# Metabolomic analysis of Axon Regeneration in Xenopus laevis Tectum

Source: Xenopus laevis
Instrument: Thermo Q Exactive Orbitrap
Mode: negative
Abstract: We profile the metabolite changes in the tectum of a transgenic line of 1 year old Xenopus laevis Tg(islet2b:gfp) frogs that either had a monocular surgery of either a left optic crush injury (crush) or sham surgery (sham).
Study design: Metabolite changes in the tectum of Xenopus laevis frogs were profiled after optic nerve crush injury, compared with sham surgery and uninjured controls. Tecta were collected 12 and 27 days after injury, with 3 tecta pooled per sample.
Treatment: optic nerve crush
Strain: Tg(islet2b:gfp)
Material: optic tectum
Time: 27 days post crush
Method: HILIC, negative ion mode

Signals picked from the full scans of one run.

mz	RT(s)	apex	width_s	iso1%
217.8740	83	9.0e3	14	-
108.9346	83	9.0e3	4	-
180.8759	83	8.7e3	4	-
222.9133	83	8.4e3	7	-
278.8651	83	8.4e3	5	-
112.9768	83	8.4e3	9	-
300.8464	83	7.4e3	6	-
98.9057	83	7.2e3	14	-
326.1881	83	7.2e3	12	-
252.9165	83	7.0e3	13	-
112.9970	83	6.9e3	10	-
68.9936	83	6.7e3	12	-
225.8973	83	6.6e3	6	-
82.9707	84	7.1e4	5	-
173.0844	87	3.0e5	4	8
255.8224	87	2.7e5	6	-
107.9927	87	2.6e5	6	-
257.8195	87	2.5e5	5	-
139.0011	87	2.3e5	5	-
209.8335	87	2.2e5	5	-
68.9945	87	2.0e5	9	-
328.1284	87	1.9e5	5	17
124.9830	87	1.8e5	5	-
277.1310	87	1.8e5	6	14
249.0995	87	1.5e5	5	15
391.1895	87	1.5e5	4	21
220.8142	87	1.5e5	5	-
157.8704	87	1.4e5	7	-
218.8170	87	1.4e5	5	-
263.1154	87	1.3e5	6	12
300.0969	87	1.2e5	5	15
260.1407	87	1.2e5	4	15
164.0042	87	1.1e5	9	-
386.0752	87	1.1e5	6	17
314.1127	87	1.1e5	6	14
148.0066	87	1.0e5	6	-
156.0560	87	1.0e5	6	-
345.1838	87	9.7e4	4	-
232.1091	87	9.6e4	4	-
594.3228	87	9.3e4	8	-
259.8166	87	8.9e4	6	-
191.0001	87	8.6e4	9	-
240.9021	87	8.5e4	5	-
236.0809	87	8.1e4	6	-
273.8276	87	8.0e4	8	-
246.1250	87	7.9e4	4	12
137.0083	87	7.4e4	6	-
287.0783	87	6.9e4	4	-
275.8245	87	6.7e4	8	-
175.9806	87	6.7e4	5	-
115.0027	87	6.6e4	6	-
220.8344	87	6.5e4	8	-
232.8587	87	6.2e4	4	-
264.1358	87	5.4e4	9	17
128.9586	87	5.2e4	8	-
219.0906	87	5.1e4	4	-
408.1795	87	5.1e4	4	21
105.9593	87	5.1e4	4	-
241.7580	87	5.0e4	6	-
213.8829	87	4.9e4	9	-
135.9701	87	4.8e4	4	-
325.1847	87	4.6e4	10	-
199.7994	87	4.1e4	3	-
179.8414	87	4.1e4	5	-
138.0047	87	4.0e4	9	-
243.7554	87	3.9e4	5	-
239.7604	87	3.9e4	5	-
176.8364	87	3.8e4	8	-
206.1127	87	3.8e4	6	-
173.1176	87	3.8e4	5	-
160.0221	87	3.8e4	4	-
181.8369	87	3.7e4	7	-
177.8443	87	3.7e4	8	-
234.8558	87	3.6e4	5	-
332.1234	87	3.6e4	8	-
228.9941	87	3.5e4	6	-
179.8396	87	3.5e4	8	-
178.8333	87	3.4e4	5	-
190.8581	87	3.3e4	8	-
281.1260	87	3.2e4	9	-
180.8781	87	3.2e4	7	-
228.8210	87	2.9e4	9	-
231.9316	87	2.8e4	8	-
231.0710	87	2.8e4	6	-
118.0036	87	2.8e4	6	-
381.1608	87	2.6e4	9	-
298.9433	87	2.5e4	9	-
346.2143	87	2.4e4	5	-
418.0814	87	2.3e4	6	-
259.8779	87	2.3e4	8	-
433.2364	87	2.3e4	6	-
307.9610	87	2.2e4	7	-
157.8623	87	2.2e4	7	-
287.1518	87	2.2e4	5	-
383.1576	87	2.1e4	5	-
211.8307	87	2.1e4	5	-
110.9747	87	2.0e4	7	-
177.0124	87	1.9e4	6	-
190.0037	87	1.9e4	8	-
277.8215	87	1.9e4	8	-
